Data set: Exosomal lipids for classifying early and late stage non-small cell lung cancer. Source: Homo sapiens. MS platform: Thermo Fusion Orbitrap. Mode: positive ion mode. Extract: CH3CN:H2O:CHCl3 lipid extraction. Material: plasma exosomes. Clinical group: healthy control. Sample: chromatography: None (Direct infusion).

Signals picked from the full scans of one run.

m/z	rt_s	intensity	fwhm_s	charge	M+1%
700.968	303	6.9e4	135	-	-
555.354	303	6.3e4	205	-	-
513.843	303	6.2e4	248	-	-
876.570	303	5.4e4	102	-	-
551.381	303	5.3e4	328	-	-
692.634	303	5.2e4	312	-	-
833.046	303	5.1e4	43	-	-
468.441	303	4.9e4	43	-	-
647.574	303	4.4e4	59	-	-
718.837	308	2.4e5	172	-	-
173.449	308	1.7e5	118	-	-
854.812	308	9.1e4	172	-	-
397.230	308	6.3e4	140	-	-
676.864	308	6.2e4	178	-	-
656.806	308	6.1e4	183	-	-
1215.747	308	5.4e4	184	-	-
356.069	308	4.7e4	75	-	-
315.309	308	3.7e4	75	-	-
582.863	313	3.3e5	194	-	-
514.875	313	3.2e5	194	-	-
786.825	313	1.3e5	156	-	-
689.555	313	1.2e5	242	-	-
386.238	319	4.7e4	59	-	-
496.304	319	4.0e4	43	-	-
568.387	324	5.9e4	27	-	-
467.301	324	5.7e4	231	-	-
223.133	324	4.7e4	70	-	-
259.190	324	4.3e4	32	-	-
669.629	324	4.3e4	48	-	-
805.155	324	4.1e4	32	-	-
437.374	324	4.1e4	75	-	-
801.552	324	3.9e4	81	-	-
491.579	330	7.3e4	210	-	-
710.851	330	5.6e4	135	-	-
524.850	330	5.3e4	108	-	-
445.288	330	4.2e4	102	-	-
485.303	335	5.4e4	199	-	-
312.326	335	4.6e4	81	-	-
776.807	335	4.6e4	48	-	-
628.859	335	4.2e4	81	-	-
608.877	340	1.1e5	151	-	-
480.322	340	6.2e4	97	-	-
199.169	340	5.6e4	194	-	-
621.020	340	4.8e4	70	-	-
505.174	340	4.3e4	75	-	-
757.557	340	3.7e4	32	-	-
922.800	351	4.0e4	43	-	-
590.392	356	1.4e5	48	-	-
676.857	362	5.7e4	151	-	-
974.813	362	4.5e4	65	-	-
810.532	373	6.5e4	226	-	-
433.331	373	3.9e4	86	-	-
590.392	378	1.7e5	22	-	-
897.731	378	9.3e4	205	-	-
766.505	378	8.0e4	59	-	-
722.479	378	7.6e4	145	-	-
708.464	378	6.9e4	242	-	-
737.480	378	6.9e4	118	-	-
751.562	378	6.8e4	145	-	-
687.421	378	6.8e4	221	-	-
767.535	378	6.8e4	258	-	-
535.857	378	6.3e4	70	-	-
533.341	378	6.3e4	329	-	-
427.226	378	6.2e4	167	-	-
601.394	378	6.1e4	102	-	-
768.590	378	6.0e4	215	-	-
698.614	378	5.9e4	215	-	-
904.833	378	5.6e4	70	-	-
789.020	378	5.6e4	172	-	-
1216.750	378	5.6e4	32	-	-
744.994	378	5.6e4	43	-	-
393.300	378	5.5e4	188	-	-
846.755	378	5.3e4	108	-	-
259.190	378	5.0e4	118	-	-
835.604	378	5.0e4	65	-	-
547.035	378	4.9e4	108	-	-
464.374	378	4.8e4	102	-	-
315.309	378	4.7e4	129	-	-
194.126	378	4.6e4	38	-	-
855.059	378	4.4e4	54	-	-
609.389	378	4.1e4	27	-	-
612.915	378	3.6e4	32	-	-
489.314	383	5.0e4	54	-	-
579.883	383	4.5e4	65	-	-
642.863	394	4.9e4	75	-	-
986.926	394	4.3e4	205	-	-
590.392	400	1.6e5	32	-	-
833.046	400	5.5e4	118	-	-
752.156	400	5.0e4	70	-	-
584.357	400	4.8e4	75	-	-
356.070	400	4.4e4	70	-	-
634.928	400	4.1e4	92	-	-
359.204	400	4.0e4	70	-	-
517.349	405	7.6e4	156	-	-
778.838	405	5.3e4	70	-	-
700.968	405	4.8e4	86	-	-
695.499	405	4.5e4	32	-	-
669.629	416	6.0e4	124	-	-
878.811	416	5.6e4	129	-	-
280.097	416	5.4e4	355	-	-
